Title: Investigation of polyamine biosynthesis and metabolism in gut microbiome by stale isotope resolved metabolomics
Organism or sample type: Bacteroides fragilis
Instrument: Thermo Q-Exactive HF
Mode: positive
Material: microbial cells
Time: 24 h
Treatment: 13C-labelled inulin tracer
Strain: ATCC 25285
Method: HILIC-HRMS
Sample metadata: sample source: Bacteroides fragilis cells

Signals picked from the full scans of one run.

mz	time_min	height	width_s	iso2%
169.0970	3.17	2.8e6	62	-
245.0952	3.18	2.4e5	11	-
255.1448	3.20	2.9e5	13	-
216.1421	3.21	6.9e5	23	-
72.0814	3.21	6.1e5	29	-
156.0847	3.21	3.6e5	27	-
172.0061	3.21	2.9e5	29	-
282.1193	3.21	2.5e5	13	-
158.0633	3.22	4.6e5	31	-
134.0811	3.24	4.0e5	27	-
123.0554	3.24	3.6e5	25	-
114.0551	3.24	2.9e5	32	-
311.3134	3.24	2.4e5	60	-
251.1499	3.25	2.3e6	20	-
116.0708	3.25	1.5e6	21	-
246.2061	3.25	1.3e6	33	-
237.1343	3.25	1.1e6	19	-
130.0862	3.25	9.5e5	64	-
340.3477	3.25	9.2e5	62	-
124.0394	3.25	8.0e5	19	-
455.4201	3.25	6.9e5	26	-
356.3710	3.25	4.8e5	72	-
396.3943	3.25	4.3e5	47	-
186.0760	3.25	2.6e5	64	-
143.0814	3.26	4.0e5	27	-
110.0603	3.26	3.3e5	32	-
157.0970	3.26	3.0e5	27	-
366.3726	3.27	6.2e5	86	-
228.1341	3.27	3.8e5	19	-
213.1060	3.27	2.8e5	20	-
168.1130	3.27	2.5e5	27	-
111.0919	3.39	8.7e5	13	-
334.3099	3.39	3.5e5	67	-
336.3256	3.40	1.3e6	71	-
141.1134	3.40	2.6e5	4	-
381.3834	3.42	4.5e5	19	-
391.2836	3.43	7.5e5	51	-
324.2165	3.43	3.8e5	21	-
130.1590	3.51	6.2e5	21	-
107.0705	3.52	9.5e5	10	-
208.1905	3.59	4.1e5	26	-
436.3415	3.59	2.6e5	31	-
113.1075	3.60	1.0e6	45	-
79.0217	3.60	3.1e5	22	-
389.1113	3.60	2.8e5	46	-
184.1694	3.60	2.7e5	46	-
114.0915	3.62	8.2e5	9	-
101.0794	3.62	7.8e5	38	-
98.0604	3.63	3.0e5	36	-
101.0793	3.65	7.2e5	2	-
114.0914	3.66	1.0e6	2	-
304.1752	3.67	2.9e5	41	-
164.1361	3.69	1.1e6	42	-
245.1857	3.69	8.8e5	21	-
612.1823	3.69	2.5e5	38	-
205.1433	3.71	2.5e5	42	-
180.1592	3.72	2.3e6	42	-
207.1589	3.72	2.6e5	47	-
107.0705	3.74	1.1e6	32	-
114.0915	3.76	1.9e6	6	-
101.0793	3.77	8.4e5	13	-
275.2771	3.78	2.2e6	32	-
290.2685	3.79	5.2e5	27	-
144.9820	3.80	1.5e6	4	-
146.9802	3.80	7.8e5	4	-
403.2321	3.80	3.6e5	65	-
181.1625	3.80	2.4e5	40	-
122.0965	3.86	3.4e5	39	-
438.4130	3.86	2.8e5	33	-
675.6751	3.87	1.7e6	46	15
247.2458	3.87	5.0e5	18	-
425.4095	3.92	7.9e5	35	-
101.0793	3.92	7.4e5	16	-
451.4252	3.92	5.1e5	19	-
89.0601	3.93	5.1e5	43	-
195.1226	3.93	3.2e5	24	-
437.4096	3.97	8.2e5	32	-
342.2381	3.97	3.0e5	18	-
158.1538	3.97	2.7e5	34	-
262.2374	3.98	1.5e6	15	-
144.9820	3.98	1.2e6	5	-
171.1490	3.98	6.3e5	55	-
538.1629	3.99	6.1e5	39	-
146.9802	4.01	5.0e5	5	-
263.2407	4.02	2.4e5	14	-
328.2225	4.03	1.0e6	13	-
150.0912	4.03	2.8e5	10	-
249.1265	4.04	8.3e5	8	-
491.2855	4.04	2.9e5	11	-
111.0919	4.06	1.6e6	43	-
214.0495	4.06	3.5e5	7	-
222.1122	4.06	2.5e5	7	-
288.1913	4.06	2.8e6	13	-
536.1646	4.06	2.1e6	38	-
385.2439	4.06	1.9e6	7	-
332.2174	4.06	1.7e6	9	-
302.2069	4.06	1.1e6	9	-
663.3491	4.06	5.4e5	6	-
679.5373	4.06	5.2e5	8	38
244.1905	4.06	5.1e5	8	-
111.0555	4.06	4.2e5	12	-
439.2908	4.06	3.7e5	10	-
271.0599	4.06	2.9e5	3	-
707.5686	4.06	2.8e5	9	-
693.5527	4.06	2.6e5	7	47
496.2759	4.06	2.4e5	7	-
477.2701	4.07	2.9e6	6	5
151.0963	4.07	1.2e6	7	-
318.2018	4.07	1.0e6	7	-
416.3550	4.07	8.2e5	8	-
411.2596	4.07	7.4e5	6	-
652.4016	4.07	7.3e5	8	-
610.1833	4.07	6.6e5	41	-
130.0862	4.07	6.3e5	13	-
442.3350	4.07	5.2e5	11	-
433.2649	4.07	4.5e5	5	-
168.1228	4.07	4.0e5	8	-
635.3389	4.07	3.2e5	3	-
399.2598	4.07	2.9e5	6	-
157.1334	4.07	2.7e5	37	-
564.2811	4.07	2.5e5	2	-
261.1229	4.08	5.5e5	9	-
343.3316	4.08	3.4e5	5	-
110.0602	4.10	8.3e5	5	-
79.0217	4.10	8.2e5	10	-
282.1336	4.10	7.4e5	4	-
364.1861	4.10	4.2e5	10	-
389.2389	4.10	4.0e5	6	-
244.2268	4.10	3.7e5	5	-
183.6103	4.10	3.4e5	2	-
373.2440	4.10	3.2e5	7	-
375.2024	4.10	2.6e5	2	-
62.0547	4.10	2.5e5	4	-
205.1181	4.11	3.1e6	3	-
304.1321	4.11	2.9e6	6	-
60.0451	4.11	2.8e6	3	-
274.1757	4.11	2.6e6	3	-
285.1342	4.11	2.5e6	5	-
378.2017	4.11	2.5e6	3	-
345.2127	4.11	2.5e6	3	-
131.1178	4.11	2.5e6	3	-
171.1126	4.11	2.2e6	3	-
421.2073	4.11	2.1e6	7	-
304.1859	4.11	1.9e6	3	-
441.3316	4.11	1.9e6	11	-
302.1957	4.11	1.8e6	9	-
530.2970	4.11	1.6e6	6	-
106.0865	4.11	1.5e6	5	-
86.0605	4.11	1.5e6	4	-
117.1023	4.11	1.4e6	4	-
102.0916	4.11	1.4e6	3	-
306.1444	4.11	1.4e6	4	-
312.1912	4.11	1.4e6	4	-
360.1915	4.11	1.3e6	5	-
320.1810	4.11	1.2e6	7	-
359.2282	4.11	1.2e6	5	-
269.1062	4.11	1.2e6	4	-
70.0662	4.11	1.1e6	4	-
563.2603	4.11	9.6e5	6	-
134.0811	4.11	9.4e5	4	-
136.0756	4.11	8.9e5	3	-
426.2015	4.11	8.8e5	6	-
221.0952	4.11	8.3e5	3	-
280.1287	4.11	8.1e5	7	-
332.6575	4.11	7.9e5	5	-
84.0812	4.11	7.7e5	3	-
281.1491	4.11	7.6e5	4	-
368.2290	4.11	7.5e5	5	-
165.1021	4.11	6.1e5	5	-
137.1072	4.11	5.9e5	5	-
129.1022	4.11	5.9e5	5	-
315.2022	4.11	5.6e5	5	-
70.0650	4.11	5.5e5	4	-
324.1548	4.11	5.4e5	5	-
188.1391	4.11	4.4e5	4	-
393.2239	4.11	4.2e5	6	-
368.3520	4.11	4.0e5	4	-
195.1126	4.11	4.0e5	7	-
185.1284	4.11	3.6e5	3	-
293.1604	4.11	3.6e5	5	-
231.1337	4.11	3.3e5	9	-
141.1021	4.11	3.2e5	3	-
275.1709	4.11	2.8e5	5	-
114.0551	4.11	2.6e5	4	-
414.2339	4.12	3.1e6	5	-
329.1814	4.12	2.9e6	10	-
326.1817	4.12	2.9e6	8	-
317.1813	4.12	2.5e6	8	-
440.2497	4.12	2.0e6	4	-
316.1860	4.12	2.0e6	5	-
226.1183	4.12	1.9e6	6	-
357.2125	4.12	1.9e6	5	-
539.3181	4.12	1.9e6	5	-
255.1448	4.12	1.8e6	8	-
253.1182	4.12	1.8e6	4	-
326.2068	4.12	1.8e6	4	-
116.0707	4.12	1.7e6	4	-
276.1549	4.12	1.7e6	7	-
428.2494	4.12	1.5e6	5	-
471.2558	4.12	1.5e6	6	-
497.2710	4.12	1.4e6	7	-
206.1749	4.12	1.4e6	5	-
113.0711	4.12	1.4e6	5	-
236.1156	4.12	1.3e6	4	-
302.1495	4.12	1.3e6	5	-
376.1861	4.12	1.2e6	4	-
576.3493	4.12	1.2e6	5	-
155.0813	4.12	1.1e6	8	-
131.0491	4.12	1.1e6	11	-
361.2069	4.12	1.1e6	5	-
89.0714	4.12	1.1e6	4	-
375.2230	4.12	1.1e6	5	-
245.1493	4.12	1.1e6	9	96
294.1444	4.12	1.0e6	4	-
331.1969	4.12	1.0e6	5	-
124.0394	4.12	1.0e6	4	-
387.2231	4.12	1.0e6	5	-
83.0608	4.12	1.0e6	4	-
168.1130	4.12	9.7e5	4	-
134.0269	4.12	9.5e5	4	-
373.2075	4.12	9.2e5	6	-
340.1975	4.12	9.1e5	5	-
164.0817	4.12	8.9e5	4	-
300.1911	4.12	8.6e5	5	-
150.1124	4.12	8.5e5	4	-
227.1387	4.12	8.5e5	4	-
674.3495	4.12	8.2e5	7	-
365.1916	4.12	8.1e5	8	-
160.0966	4.12	8.1e5	5	-
126.0550	4.12	8.1e5	4	-
553.3336	4.12	8.1e5	6	-
442.2656	4.12	7.9e5	4	-
239.1135	4.12	7.9e5	3	-
154.0973	4.12	7.6e5	4	-
304.8710	4.12	7.2e5	2	-
157.0970	4.12	7.1e5	5	-
204.1229	4.12	7.1e5	8	-
181.0968	4.12	7.0e5	5	-
258.1445	4.12	6.8e5	7	-
267.1335	4.12	6.8e5	5	-
511.2870	4.12	6.7e5	7	-
267.1447	4.12	6.6e5	4	-
201.1232	4.12	6.5e5	11	-
143.1178	4.12	6.5e5	4	-
140.0817	4.12	6.5e5	4	-
207.0795	4.12	6.2e5	4	-
383.2282	4.12	6.0e5	5	-
328.2114	4.12	5.9e5	3	-
176.0374	4.12	5.9e5	4	-
127.0866	4.12	5.9e5	4	-
295.1651	4.12	5.8e5	4	-
470.2605	4.12	5.6e5	5	-
97.0763	4.12	5.6e5	4	-
330.2020	4.12	5.5e5	5	-
258.1696	4.12	5.5e5	4	-
380.1924	4.12	5.4e5	7	-
407.2278	4.12	5.2e5	5	-
426.2342	4.12	5.2e5	5	-
281.1604	4.12	5.1e5	4	-
427.2543	4.12	4.9e5	5	-
460.2755	4.12	4.8e5	5	-
458.2602	4.12	4.8e5	5	-
300.1549	4.12	4.6e5	11	-
413.2386	4.12	4.6e5	3	-
184.1079	4.12	4.5e5	3	-
72.0815	4.12	4.5e5	2	-
486.2914	4.12	4.5e5	6	-
416.2499	4.12	4.5e5	4	-
334.1964	4.12	4.4e5	4	-
442.1963	4.12	4.4e5	4	-
284.1600	4.12	4.4e5	2	-
259.1074	4.12	4.3e5	6	-
141.0658	4.12	4.2e5	34	-
354.2130	4.12	4.1e5	4	-
342.2130	4.12	4.1e5	4	-
230.0842	4.12	4.1e5	5	-
97.0400	4.12	4.0e5	4	-
204.1128	4.12	3.9e5	2	-
596.3391	4.12	3.9e5	6	-
165.8480	4.12	3.8e5	7	-
397.2437	4.12	3.8e5	3	-
456.2809	4.12	3.6e5	3	-
198.1123	4.12	3.6e5	3	-
172.0964	4.12	3.3e5	5	-
432.2440	4.12	3.2e5	2	-
417.2131	4.12	3.1e5	7	-
592.2713	4.12	3.1e5	7	-
154.0861	4.12	2.8e5	3	-
401.2383	4.12	2.8e5	4	-
297.1551	4.12	2.6e5	3	-
147.0763	4.12	2.4e5	6	-
553.2971	4.12	2.4e5	6	-
276.1339	4.13	3.1e6	7	-
298.0964	4.13	3.0e6	5	-
242.1132	4.13	2.1e6	7	-
199.1075	4.13	1.9e6	8	-
243.1336	4.13	1.9e6	6	-
195.0763	4.13	1.7e6	5	-
182.0811	4.13	1.6e6	10	-
394.1966	4.13	1.5e6	8	-
469.2402	4.13	1.5e6	10	-
218.0843	4.13	1.4e6	4	-
174.1124	4.13	1.3e6	4	-
242.1496	4.13	1.1e6	7	-
427.1965	4.13	1.1e6	4	-
408.2121	4.13	1.1e6	5	-
150.0773	4.13	1.1e6	7	-
393.2113	4.13	9.8e5	5	-
169.0970	4.13	8.0e5	5	-
412.2187	4.13	7.9e5	3	-
320.1618	4.13	7.6e5	10	-
188.1278	4.13	7.3e5	5	-
441.2125	4.13	6.5e5	6	-
209.0919	4.13	6.5e5	8	-
123.0553	4.13	6.3e5	5	-
465.2335	4.13	6.0e5	7	-
404.2159	4.13	5.9e5	6	-
488.2501	4.13	5.4e5	5	-
431.2491	4.13	5.1e5	4	-
226.0820	4.13	4.9e5	7	-
183.1126	4.13	4.8e5	5	-
454.2654	4.13	4.5e5	5	-
403.2545	4.13	4.5e5	4	-
165.4679	4.13	4.3e5	8	-
140.0704	4.13	4.2e5	5	-
216.1362	4.13	4.0e5	4	-
125.0710	4.13	3.7e5	5	-
488.2707	4.13	3.7e5	10	-
446.2604	4.13	3.7e5	7	-
209.1283	4.13	3.5e5	4	-
399.2229	4.13	3.3e5	5	-
77.0393	4.13	3.0e5	5	-
582.3241	4.13	2.9e5	8	-
288.1337	4.13	2.4e5	5	-
377.1809	4.14	2.8e6	5	-
228.1340	4.14	2.1e6	7	-
282.1193	4.14	1.7e6	6	-
185.0919	4.14	1.6e6	11	-
400.2184	4.14	1.6e6	7	-
214.1184	4.14	1.3e6	8	-
347.1917	4.14	1.2e6	10	-
255.0649	4.14	1.1e6	6	-
379.1967	4.14	9.4e5	4	-
395.2020	4.14	7.6e5	9	-
422.2124	4.14	7.1e5	9	-
397.2191	4.14	6.8e5	7	-
336.1550	4.14	5.9e5	14	-
308.1711	4.14	5.8e5	6	-
316.1287	4.14	5.7e5	10	-
91.0549	4.14	5.5e5	9	-
404.1920	4.14	5.2e5	8	-
199.0534	4.14	4.7e5	9	-
245.0940	4.14	4.6e5	7	-
296.1347	4.14	4.5e5	6	-
481.2078	4.14	4.4e5	3	-
350.1711	4.14	4.4e5	6	-
587.2845	4.14	3.9e5	7	-
258.1234	4.14	3.8e5	4	-
204.0866	4.14	3.7e5	5	-
288.1550	4.14	3.7e5	13	-
143.0814	4.14	3.6e5	9	-
354.2016	4.14	3.4e5	6	-
423.1997	4.14	3.3e5	4	-
274.1184	4.14	3.1e5	10	-
371.1922	4.14	2.7e5	8	-
451.2179	4.15	1.9e6	7	-
444.2445	4.15	1.6e6	8	-
430.2287	4.15	1.4e6	8	-
508.2519	4.15	8.7e5	7	-
402.2340	4.15	7.6e5	6	-
556.3087	4.15	7.5e5	6	-
356.1922	4.15	7.1e5	8	-
655.3404	4.15	7.1e5	8	-
522.2548	4.15	6.9e5	6	-
211.1075	4.15	6.3e5	7	-
470.3331	4.15	5.4e5	5	-
225.1231	4.15	5.3e5	8	-
453.2453	4.15	4.8e5	6	-
552.2653	4.15	4.8e5	8	-
495.2436	4.15	4.8e5	5	-
373.2804	4.15	4.7e5	7	-
564.2632	4.15	4.4e5	6	-
407.1919	4.15	4.3e5	7	-
562.2886	4.15	4.3e5	7	-
270.1638	4.15	4.3e5	8	-
584.3029	4.15	4.0e5	5	-
197.1282	4.15	3.8e5	6	-
683.3715	4.15	3.7e5	4	-
614.3500	4.15	3.6e5	7	-
224.1392	4.15	3.5e5	5	-
675.3520	4.15	3.5e5	6	-
575.2804	4.15	3.3e5	21	-
403.1971	4.15	3.3e5	7	-
411.2227	4.15	3.0e5	5	-
464.2130	4.15	2.8e5	5	-
383.2032	4.16	1.8e6	9	-
167.0830	4.16	1.1e6	11	-
501.2662	4.16	1.1e6	11	-
165.9657	4.16	8.1e5	8	-
118.0652	4.16	7.0e5	10	-
